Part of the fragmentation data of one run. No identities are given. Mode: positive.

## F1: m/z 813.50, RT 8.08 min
184.08 [40.48] 223.92 [32.54] 234.10 [27.78] 252.19 [28.56] 279.27 [38.89] 313.29 [60.30] 353.27 [26.98] 469.24 [28.56] 585.46 [31.74] 587.48 [69.82] 645.49 [29.37] 649.95 [27.78] 688.93 [31.74] 794.87 [26.98] 809.53 [42.07] 810.55 [100.00] 811.49 [37.30] 813.53 [48.41]

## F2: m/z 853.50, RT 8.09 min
271.00 [11.46] 293.22 [7.56] 294.22 [10.71] 313.28 [23.80] 314.28 [17.63] 315.20 [7.68] 329.04 [7.56] 367.25 [13.22] 583.26 [66.60] 584.27 [13.85] 585.26 [8.94] 595.23 [13.60] 597.24 [6.93] 605.49 [15.23] 607.49 [7.06] 611.47 [13.48] 851.48 [71.39] 853.49 [100.00]

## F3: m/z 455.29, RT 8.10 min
210.09 [9.63] 260.23 [8.79] 269.17 [9.63] 301.14 [7.53] 305.71 [11.71] 315.16 [12.55] 329.16 [12.13] 371.23 [12.13] 392.66 [11.30] 399.29 [13.81] 413.28 [33.06] 414.28 [10.04] 442.04 [10.04] 451.12 [7.95] 452.31 [10.04] 452.48 [7.95] 453.29 [10.04] 455.29 [100.00]

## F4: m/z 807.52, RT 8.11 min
247.22 [13.87] 313.28 [89.99] 314.28 [19.54] 325.24 [31.13] 331.20 [9.77] 333.18 [8.41] 339.24 [8.86] 495.31 [10.46] 497.32 [29.32] 563.48 [100.00] 564.47 [32.06] 631.50 [11.14] 633.49 [12.95] 786.73 [8.64] 790.56 [21.13] 804.53 [14.32] 805.52 [68.16] 807.53 [55.66]

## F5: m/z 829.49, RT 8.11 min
291.21 [30.13] 313.28 [16.25] 365.24 [32.10] 585.46 [9.78] 587.48 [83.54] 588.47 [14.48] 589.48 [11.35] 591.25 [10.76] 601.46 [16.64] 603.47 [100.00] 604.48 [39.33] 605.48 [10.96] 813.49 [41.87] 814.51 [13.50] 825.56 [14.09] 826.53 [19.96] 827.53 [12.13] 829.49 [24.66]

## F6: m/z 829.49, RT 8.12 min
291.20 [19.24] 313.28 [17.02] 347.24 [9.72] 349.25 [8.35] 353.28 [5.50] 365.24 [11.84] 579.29 [7.19] 587.47 [39.75] 588.48 [14.06] 591.27 [5.92] 601.46 [7.19] 603.47 [100.00] 604.47 [26.73] 813.49 [24.95] 814.50 [8.77] 825.55 [15.33] 827.55 [8.35] 829.49 [15.43]

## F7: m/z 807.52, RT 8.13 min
198.98 [12.74] 223.21 [15.69] 251.22 [12.74] 304.02 [12.09] 313.28 [76.12] 325.25 [46.73] 326.25 [13.07] 333.23 [17.65] 497.33 [17.65] 539.30 [15.36] 563.48 [100.00] 564.49 [33.67] 630.51 [14.71] 631.52 [17.97] 803.51 [20.26] 804.53 [14.71] 805.53 [75.15] 807.53 [80.37]

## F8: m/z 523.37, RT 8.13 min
242.07 [16.35] 247.10 [12.42] 249.15 [20.26] 285.89 [13.72] 326.82 [13.72] 340.98 [17.65] 379.28 [18.30] 381.16 [16.35] 404.22 [12.42] 423.24 [16.99] 433.27 [14.38] 438.14 [15.69] 466.28 [20.26] 504.48 [13.72] 505.26 [13.72] 520.39 [23.54] 521.36 [54.88] 523.38 [100.00]

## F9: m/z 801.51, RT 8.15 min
195.01 [16.20] 313.28 [13.07] 313.42 [9.66] 314.28 [13.07] 413.27 [15.91] 461.31 [10.23] 626.49 [11.65] 627.48 [18.18] 628.47 [15.62] 629.49 [100.00] 630.49 [28.69] 631.51 [9.94] 671.76 [11.93] 757.45 [11.08] 765.43 [13.92] 783.49 [12.78] 799.50 [19.32] 801.51 [50.59]

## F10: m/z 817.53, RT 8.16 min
184.07 [17.14] 259.21 [26.34] 261.22 [20.95] 262.23 [15.87] 313.28 [100.00] 314.29 [14.60] 317.26 [13.01] 333.26 [12.70] 335.27 [23.80] 355.19 [13.33] 441.30 [15.55] 561.30 [13.33] 573.50 [17.14] 574.50 [13.01] 575.47 [21.26] 591.51 [48.88] 645.49 [19.68] 817.51 [33.96]

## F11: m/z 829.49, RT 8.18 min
291.20 [24.21] 313.28 [19.70] 365.24 [14.07] 413.28 [18.95] 575.27 [15.76] 579.29 [12.19] 587.48 [78.81] 588.48 [30.20] 591.26 [13.32] 603.47 [100.00] 604.48 [64.55] 605.48 [16.14] 813.49 [39.01] 814.50 [14.64] 825.54 [11.63] 826.56 [14.64] 827.54 [16.14] 829.50 [64.55]

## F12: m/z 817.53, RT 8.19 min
184.08 [19.49] 239.24 [16.30] 261.23 [90.43] 262.23 [16.30] 313.28 [100.00] 314.29 [16.61] 333.26 [19.81] 335.27 [25.24] 336.27 [24.28] 387.26 [15.65] 539.30 [22.68] 573.51 [17.25] 575.49 [20.76] 589.50 [15.65] 591.51 [58.45] 592.51 [22.05] 645.47 [17.57] 817.49 [18.85]

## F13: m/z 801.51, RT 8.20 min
187.07 [7.95] 195.01 [10.00] 313.29 [21.13] 441.31 [90.92] 442.31 [17.50] 443.32 [10.23] 489.26 [9.55] 604.54 [14.55] 612.48 [12.73] 627.47 [35.23] 628.49 [12.05] 629.49 [100.00] 630.49 [43.87] 631.51 [14.77] 701.35 [8.41] 784.50 [8.64] 799.49 [25.90] 801.50 [46.14]

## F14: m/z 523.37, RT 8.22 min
184.02 [11.95] 222.91 [16.74] 243.10 [9.96] 267.10 [14.75] 306.29 [8.76] 324.89 [10.36] 343.15 [8.37] 344.82 [9.56] 369.25 [11.16] 381.31 [9.16] 398.84 [7.97] 420.85 [9.56] 486.29 [11.55] 502.32 [8.37] 503.38 [8.37] 521.24 [13.15] 521.36 [10.36] 523.37 [100.00]

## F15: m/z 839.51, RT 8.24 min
313.28 [11.07] 335.29 [5.67] 353.29 [9.64] 373.23 [5.67] 375.27 [15.17] 484.35 [7.09] 583.27 [8.37] 591.49 [8.65] 592.51 [5.82] 601.29 [7.37] 611.48 [22.13] 612.47 [6.38] 613.49 [100.00] 614.50 [30.49] 615.48 [6.67] 835.51 [6.10] 837.52 [16.46] 839.50 [40.43]

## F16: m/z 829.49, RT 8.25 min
291.20 [22.24] 292.21 [7.75] 313.29 [17.79] 353.26 [8.26] 365.23 [15.12] 579.30 [6.23] 586.47 [6.48] 587.48 [54.25] 588.48 [18.55] 601.45 [6.99] 603.47 [100.00] 604.48 [29.47] 605.49 [14.87] 813.50 [13.98] 814.48 [12.20] 825.53 [7.50] 827.54 [10.93] 829.49 [22.24]

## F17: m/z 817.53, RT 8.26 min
184.08 [25.85] 243.22 [22.41] 257.26 [12.32] 259.21 [17.24] 261.23 [89.40] 313.28 [100.00] 314.28 [22.66] 335.27 [63.28] 349.22 [12.32] 455.29 [16.75] 517.47 [13.31] 573.50 [31.27] 588.48 [21.68] 591.51 [38.92] 592.51 [28.08] 814.64 [15.76] 815.64 [13.79] 817.49 [12.32]

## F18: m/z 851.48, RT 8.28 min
293.22 [14.44] 313.28 [42.60] 313.75 [7.94] 314.28 [14.62] 329.04 [18.05] 367.26 [12.27] 579.26 [7.22] 583.27 [47.29] 584.28 [19.31] 595.23 [14.07] 596.23 [7.58] 597.24 [14.98] 605.50 [30.52] 606.50 [9.75] 627.49 [7.22] 629.49 [12.09] 849.46 [7.76] 851.48 [100.00]

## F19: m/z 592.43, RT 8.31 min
280.17 [13.06] 295.00 [9.72] 295.18 [9.17] 309.35 [10.00] 335.24 [7.50] 336.29 [7.78] 429.19 [7.78] 444.10 [9.44] 448.72 [6.95] 528.34 [7.50] 529.41 [10.55] 531.29 [6.95] 541.95 [8.61] 555.45 [7.22] 566.08 [10.28] 583.48 [7.78] 589.42 [8.33] 592.43 [100.00]

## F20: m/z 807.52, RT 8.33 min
223.22 [22.62] 251.21 [26.59] 313.28 [100.00] 314.29 [34.52] 325.25 [35.33] 413.28 [18.25] 441.31 [16.27] 497.32 [47.61] 498.33 [37.70] 500.35 [24.21] 539.30 [16.66] 563.48 [61.52] 564.48 [41.26] 565.48 [15.87] 629.48 [16.27] 632.48 [16.27] 805.53 [50.00] 807.54 [94.43]

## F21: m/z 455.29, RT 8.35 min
230.11 [7.26] 253.20 [4.57] 310.22 [4.57] 314.28 [6.45] 315.16 [6.45] 316.19 [4.84] 322.87 [8.60] 323.21 [6.45] 329.15 [6.18] 372.37 [4.30] 385.26 [5.65] 391.26 [4.30] 413.28 [19.90] 427.05 [8.87] 441.29 [4.03] 453.28 [8.33] 453.37 [7.53] 455.29 [100.00]

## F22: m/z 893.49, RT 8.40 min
271.00 [13.62] 293.22 [6.71] 296.08 [8.39] 301.15 [6.50] 301.23 [6.71] 337.18 [11.32] 355.21 [6.50] 433.06 [7.13] 558.37 [6.92] 577.23 [6.92] 583.27 [45.29] 584.27 [10.90] 647.43 [6.92] 807.59 [7.13] 823.49 [10.90] 889.46 [6.71] 891.48 [11.32] 893.48 [100.00]

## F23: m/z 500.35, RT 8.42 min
146.54 [7.43] 182.09 [4.22] 264.20 [4.42] 315.17 [3.81] 322.88 [4.62] 324.87 [9.23] 337.14 [4.82] 386.38 [5.02] 390.88 [3.61] 420.83 [6.23] 450.82 [5.62] 453.40 [4.42] 455.33 [16.87] 456.33 [6.63] 457.32 [3.81] 496.38 [5.42] 497.35 [5.22] 500.34 [100.00]

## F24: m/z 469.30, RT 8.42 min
175.15 [16.25] 234.13 [21.25] 244.15 [9.38] 271.09 [11.25] 322.89 [8.12] 329.15 [18.13] 343.11 [11.25] 356.26 [8.12] 359.24 [12.50] 397.28 [17.50] 399.23 [16.25] 418.64 [17.50] 425.36 [8.12] 429.27 [6.25] 467.17 [4.38] 467.34 [37.50] 469.30 [100.00]

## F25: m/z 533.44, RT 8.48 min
209.14 [9.84] 223.12 [6.92] 229.14 [6.92] 236.06 [13.56] 237.13 [66.50] 238.13 [22.61] 255.14 [100.00] 256.15 [21.28] 417.34 [6.92] 419.33 [7.71] 449.19 [8.25] 467.72 [8.51] 470.37 [17.82] 530.41 [11.97] 531.35 [23.67] 531.52 [8.78] 533.31 [13.56] 533.82 [10.37]

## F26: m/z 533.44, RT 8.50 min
165.10 [4.30] 193.10 [5.34] 236.06 [12.90] 237.13 [50.00] 238.14 [10.53] 253.13 [5.19] 255.14 [100.00] 256.15 [10.68] 257.15 [4.75] 271.60 [4.60] 309.11 [5.34] 489.36 [5.49] 498.36 [4.60] 516.35 [4.30] 530.39 [6.23] 531.39 [6.68] 531.86 [4.90] 533.40 [5.79]

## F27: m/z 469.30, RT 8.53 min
145.10 [6.59] 181.13 [9.30] 216.02 [9.69] 227.12 [10.85] 239.24 [11.24] 271.16 [9.30] 300.88 [10.85] 329.17 [6.98] 346.15 [7.37] 363.89 [9.30] 372.19 [6.98] 407.79 [15.11] 448.43 [6.98] 449.30 [6.98] 456.27 [10.08] 466.46 [7.75] 467.38 [83.35] 469.30 [100.00]

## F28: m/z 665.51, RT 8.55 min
213.11 [2.63] 245.13 [2.63] 279.10 [2.74] 305.17 [2.53] 313.28 [3.34] 353.24 [4.36] 359.29 [2.94] 360.85 [2.94] 366.33 [2.53] 382.42 [2.84] 387.09 [5.57] 471.54 [3.04] 570.33 [2.74] 622.05 [4.46] 623.04 [2.74] 662.46 [5.88] 663.48 [20.97] 665.51 [100.00]

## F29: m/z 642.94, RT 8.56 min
307.25 [9.37] 313.19 [5.45] 356.19 [6.32] 387.14 [5.88] 422.18 [5.88] 441.31 [5.66] 447.78 [5.88] 467.38 [5.66] 471.35 [5.66] 500.98 [5.88] 600.39 [6.10] 601.04 [6.32] 617.41 [9.37] 639.44 [5.66] 640.42 [18.51] 640.93 [6.75] 641.44 [30.93] 642.94 [100.00]

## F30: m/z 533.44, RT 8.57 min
236.06 [4.35] 237.13 [13.83] 254.08 [3.43] 255.14 [100.00] 256.15 [15.92] 531.40 [5.33] 533.43 [22.71]

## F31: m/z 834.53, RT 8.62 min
277.23 [27.42] 313.28 [23.43] 349.25 [26.86] 351.26 [27.15] 579.30 [20.86] 587.48 [100.00] 588.48 [68.85] 589.49 [67.14] 590.50 [30.30] 603.47 [18.86] 604.48 [38.28] 605.49 [25.71] 611.48 [43.43] 612.49 [17.14] 613.49 [33.15] 813.50 [54.83] 814.50 [53.12] 815.49 [18.29]

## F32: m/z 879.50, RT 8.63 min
271.00 [3.80] 289.01 [3.13] 301.22 [5.87] 323.04 [6.07] 329.04 [8.54] 331.04 [3.67] 339.20 [3.67] 503.32 [3.87] 509.28 [3.60] 573.50 [3.27] 581.24 [3.13] 583.26 [42.50] 584.27 [17.35] 585.27 [4.60] 621.25 [6.47] 623.27 [8.67] 877.49 [52.78] 879.51 [100.00]

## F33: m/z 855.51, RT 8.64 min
271.00 [14.56] 315.20 [8.89] 317.22 [17.91] 579.29 [12.76] 583.26 [46.26] 584.27 [23.71] 597.25 [17.00] 611.49 [12.76] 613.50 [43.82] 614.50 [10.96] 629.49 [100.00] 630.49 [45.75] 631.50 [9.02] 839.52 [18.16] 851.49 [26.93] 852.48 [36.99] 853.49 [96.00] 855.51 [47.95]

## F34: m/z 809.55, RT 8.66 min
251.21 [12.77] 313.28 [15.72] 325.26 [4.35] 331.16 [5.55] 441.31 [20.63] 442.31 [6.75] 447.36 [5.73] 497.32 [33.76] 539.29 [6.38] 553.31 [6.66] 554.32 [6.75] 563.48 [21.74] 564.48 [5.00] 565.49 [5.27] 805.52 [8.97] 806.54 [11.84] 807.54 [43.65] 809.55 [100.00]

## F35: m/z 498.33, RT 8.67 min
195.12 [10.42] 226.13 [7.72] 273.20 [10.04] 280.22 [13.90] 294.10 [9.27] 300.90 [8.11] 315.19 [10.04] 322.87 [9.65] 340.97 [8.11] 344.84 [7.72] 420.83 [7.72] 439.29 [9.27] 448.38 [8.11] 453.35 [8.50] 455.33 [56.01] 456.33 [13.12] 483.36 [10.04] 498.33 [100.00]

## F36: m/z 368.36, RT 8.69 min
263.17 [9.06] 288.11 [7.09] 301.90 [6.30] 303.22 [9.45] 323.23 [9.45] 324.34 [9.84] 329.22 [7.09] 341.24 [8.27] 345.07 [5.12] 347.08 [3.54] 347.23 [9.84] 352.17 [8.27] 365.32 [9.06] 368.07 [3.54] 368.37 [100.00] 368.57 [3.15]

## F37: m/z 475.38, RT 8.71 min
124.94 [8.22] 164.11 [8.45] 247.13 [6.04] 276.13 [7.24] 291.18 [5.55] 336.10 [5.31] 337.26 [6.04] 341.23 [4.59] 411.29 [4.35] 413.40 [5.55] 427.36 [5.55] 431.36 [5.07] 433.03 [4.59] 455.34 [5.07] 458.38 [5.07] 459.20 [7.01] 473.37 [13.77] 475.38 [100.00]

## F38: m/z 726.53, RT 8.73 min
255.20 [9.09] 305.17 [9.70] 313.29 [10.30] 344.82 [9.39] 394.19 [9.09] 414.24 [8.48] 550.49 [45.14] 611.48 [9.39] 620.39 [9.09] 629.48 [10.30] 653.25 [11.21] 666.42 [8.79] 708.34 [10.00] 718.97 [9.70] 724.47 [10.30] 724.98 [10.00] 726.54 [100.00] 726.79 [9.70]

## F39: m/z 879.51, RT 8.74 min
270.99 [5.06] 329.04 [6.15] 341.22 [4.94] 447.35 [3.45] 456.33 [2.24] 583.26 [65.77] 584.27 [27.83] 585.27 [4.94] 621.24 [9.09] 622.25 [3.51] 623.27 [7.76] 625.27 [2.07] 626.27 [2.07] 715.56 [2.19] 809.57 [2.13] 810.52 [2.47] 877.49 [60.79] 879.51 [100.00]

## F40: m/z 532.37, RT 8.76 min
240.93 [19.54] 244.08 [18.79] 250.11 [25.56] 255.15 [33.07] 256.12 [18.79] 265.13 [21.05] 281.18 [22.55] 289.18 [21.80] 294.25 [18.79] 320.91 [21.05] 365.19 [21.80] 451.73 [21.80] 496.47 [18.79] 513.41 [20.30] 528.41 [28.57] 529.40 [32.32] 530.49 [30.06] 532.37 [100.00]

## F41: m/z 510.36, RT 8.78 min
193.93 [9.86] 212.11 [10.33] 253.22 [14.55] 272.26 [12.67] 275.26 [12.21] 313.29 [15.49] 317.15 [11.74] 335.22 [13.15] 342.85 [14.09] 385.28 [14.55] 398.82 [11.27] 424.79 [13.61] 465.38 [10.80] 469.34 [14.55] 507.39 [62.45] 508.28 [14.55] 508.39 [46.48] 510.36 [100.00]

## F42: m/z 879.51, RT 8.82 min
271.00 [9.74] 286.98 [3.31] 289.01 [1.81] 301.22 [2.85] 329.03 [11.68] 341.22 [3.85] 342.21 [2.17] 357.24 [2.58] 447.35 [2.26] 583.26 [48.29] 584.27 [13.67] 585.27 [3.03] 621.25 [3.99] 622.25 [2.04] 623.26 [8.79] 687.48 [2.85] 877.49 [55.32] 879.51 [100.00]

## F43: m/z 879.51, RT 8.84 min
271.00 [4.98] 329.03 [9.70] 339.19 [2.07] 341.22 [2.49] 361.72 [1.91] 368.58 [2.38] 413.28 [2.01] 487.36 [2.01] 583.27 [40.01] 584.27 [12.03] 585.26 [5.72] 621.24 [6.78] 623.26 [8.64] 625.27 [3.34] 692.82 [2.28] 754.10 [2.44] 877.49 [43.55] 879.51 [100.00]

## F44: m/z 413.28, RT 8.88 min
231.17 [1.59] 301.15 [51.03] 302.15 [5.29] 342.18 [1.72] 410.49 [2.43] 411.50 [2.07] 413.27 [100.00]

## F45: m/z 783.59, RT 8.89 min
301.15 [3.84] 302.14 [3.34] 393.31 [100.00] 394.31 [23.14] 395.31 [5.64] 413.28 [58.64] 414.28 [16.61] 611.48 [3.80] 783.51 [3.93]

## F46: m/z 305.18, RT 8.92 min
212.25 [10.00] 213.24 [15.62] 223.18 [6.87] 229.61 [5.62] 261.16 [13.75] 280.22 [10.63] 291.92 [4.38] 303.44 [7.50] 305.18 [100.00]

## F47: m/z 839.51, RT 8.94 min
313.28 [13.28] 335.26 [6.64] 353.28 [6.64] 375.26 [11.23] 441.30 [12.81] 561.28 [6.64] 579.31 [7.12] 583.27 [14.14] 584.26 [6.04] 601.27 [8.22] 613.49 [100.00] 614.50 [39.62] 615.50 [28.15] 617.48 [6.40] 687.50 [5.55] 774.52 [6.04] 836.56 [7.12] 839.51 [57.71]

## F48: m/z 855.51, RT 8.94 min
317.22 [22.96] 318.22 [13.77] 319.23 [12.41] 353.27 [10.88] 375.26 [18.87] 391.26 [21.42] 601.27 [12.76] 613.49 [91.16] 614.50 [22.79] 615.51 [12.59] 629.49 [100.00] 630.49 [58.69] 631.50 [55.08] 632.51 [15.31] 839.51 [28.22] 840.52 [13.61] 853.49 [17.86] 855.52 [21.42]

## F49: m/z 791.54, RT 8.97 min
239.24 [6.83] 240.25 [6.83] 243.09 [5.12] 267.13 [5.69] 313.28 [5.98] 329.14 [5.26] 455.32 [6.54] 497.33 [23.33] 498.33 [10.24] 535.30 [7.54] 597.39 [4.84] 616.50 [11.66] 771.18 [5.69] 788.25 [5.83] 788.70 [6.26] 789.53 [20.20] 790.04 [5.40] 791.54 [100.00]

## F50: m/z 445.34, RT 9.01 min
80.33 [4.00] 183.10 [11.64] 202.88 [13.09] 237.16 [8.36] 242.91 [3.27] 243.27 [8.36] 244.86 [6.91] 313.17 [4.36] 338.11 [7.64] 342.10 [7.28] 371.21 [9.45] 387.32 [8.00] 397.24 [4.00] 401.27 [5.82] 407.16 [4.73] 442.30 [9.45] 443.36 [7.28] 445.34 [100.00]

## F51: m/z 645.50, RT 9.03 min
192.06 [3.53] 230.05 [3.90] 263.15 [4.26] 334.21 [3.65] 335.22 [3.41] 368.18 [2.92] 376.90 [2.92] 402.58 [3.29] 514.48 [3.53] 532.31 [3.53] 571.46 [4.87] 583.71 [3.53] 590.48 [3.53] 642.44 [6.95] 642.57 [4.26] 643.46 [24.12] 643.92 [3.29] 645.51 [100.00]

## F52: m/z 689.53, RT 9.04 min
265.97 [19.56] 272.17 [13.40] 293.22 [13.96] 330.25 [17.87] 427.29 [27.37] 446.80 [15.64] 481.28 [18.43] 496.47 [17.32] 530.78 [16.20] 579.87 [16.76] 583.56 [20.12] 589.47 [15.64] 671.48 [22.35] 685.51 [25.71] 686.48 [30.74] 687.48 [32.96] 689.53 [100.00] 689.72 [30.74]

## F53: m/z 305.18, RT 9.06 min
204.70 [5.68] 219.19 [18.18] 225.11 [5.11] 273.13 [13.64] 290.18 [13.64] 302.12 [10.23] 303.14 [17.04] 303.55 [5.11] 305.18 [100.00] 305.32 [9.09] 305.49 [6.82]

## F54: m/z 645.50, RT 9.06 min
137.10 [9.25] 209.15 [6.17] 270.05 [6.17] 321.17 [12.34] 331.19 [6.39] 335.09 [6.61] 375.95 [9.47] 380.26 [8.37] 429.35 [6.17] 457.11 [11.68] 508.36 [9.47] 567.21 [6.17] 627.55 [7.93] 640.64 [6.17] 642.45 [12.12] 642.95 [7.49] 643.48 [38.77] 645.50 [100.00]

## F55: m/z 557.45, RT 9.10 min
230.05 [42.02] 231.06 [6.35] 280.10 [5.33] 287.17 [5.53] 301.14 [4.92] 311.01 [6.15] 323.30 [4.92] 354.37 [5.33] 382.84 [6.35] 443.20 [5.94] 453.35 [6.15] 490.46 [6.56] 508.35 [15.98] 509.35 [12.29] 538.84 [5.33] 554.40 [5.12] 555.44 [15.78] 557.45 [100.00]

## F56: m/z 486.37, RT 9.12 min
209.03 [7.89] 210.08 [27.81] 217.11 [10.90] 234.74 [5.26] 313.29 [7.14] 316.17 [19.18] 351.17 [9.02] 383.76 [10.53] 410.38 [5.26] 418.18 [7.89] 441.31 [35.72] 442.31 [100.00] 443.31 [26.32] 444.31 [6.39] 445.37 [6.39] 447.41 [7.52] 483.33 [16.16] 486.38 [25.93]

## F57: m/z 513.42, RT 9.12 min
115.75 [6.82] 170.08 [15.91] 242.93 [9.94] 300.19 [5.97] 316.22 [6.25] 343.23 [6.54] 344.24 [9.38] 361.20 [5.68] 363.22 [5.97] 406.35 [6.54] 451.15 [6.54] 463.80 [9.38] 471.37 [5.97] 510.40 [7.67] 510.51 [8.52] 510.82 [11.36] 511.38 [15.62] 513.42 [100.00]

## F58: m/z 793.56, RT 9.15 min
243.09 [3.92] 313.29 [1.64] 318.26 [1.80] 421.21 [1.59] 475.34 [2.33] 492.32 [2.02] 497.32 [21.33] 498.32 [3.66] 512.16 [1.96] 517.28 [2.12] 537.32 [7.11] 551.54 [1.70] 638.83 [1.59] 745.50 [1.86] 789.55 [2.33] 790.64 [2.60] 791.55 [15.92] 793.56 [100.00]

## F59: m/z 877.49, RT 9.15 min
270.99 [5.02] 329.03 [7.79] 339.20 [6.25] 341.21 [7.17] 441.31 [11.17] 442.32 [4.41] 455.30 [13.83] 457.30 [4.71] 459.34 [4.61] 583.27 [59.96] 584.27 [19.78] 585.27 [8.61] 601.26 [4.51] 621.24 [12.09] 623.26 [7.07] 631.50 [5.22] 874.35 [4.51] 877.49 [100.00]

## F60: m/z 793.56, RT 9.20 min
221.11 [4.73] 257.26 [4.46] 261.24 [4.46] 433.28 [4.60] 497.32 [18.24] 498.33 [5.40] 535.30 [4.32] 537.32 [7.57] 538.31 [8.51] 548.17 [4.32] 572.16 [5.14] 704.13 [4.60] 724.40 [4.73] 773.07 [4.46] 789.53 [5.54] 790.57 [6.22] 791.55 [33.37] 793.56 [100.00]

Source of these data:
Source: Cyanobacteria
MS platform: microTOF LC
Preparation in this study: Crude extracts and 75% and 100% MeOH fractions after C8 chromatography; analysed by LC-MS on a microTOF LC instrument.
Study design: Extracts of freshwater cyanobacteria strains from a culture collection were profiled by LC-MS. Crude extracts and selected fractions (75% and 100% MeOH) after C8 chromatography were analysed. No explicit comparison is designed.
This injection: method: microTOF LC; setting: freshwater; material: culture extract
Title: Freshwater Cyanobacteria Crudes and Fractions University of Hawaii at Manoa
Tags: Freshwater Cyanobacteria
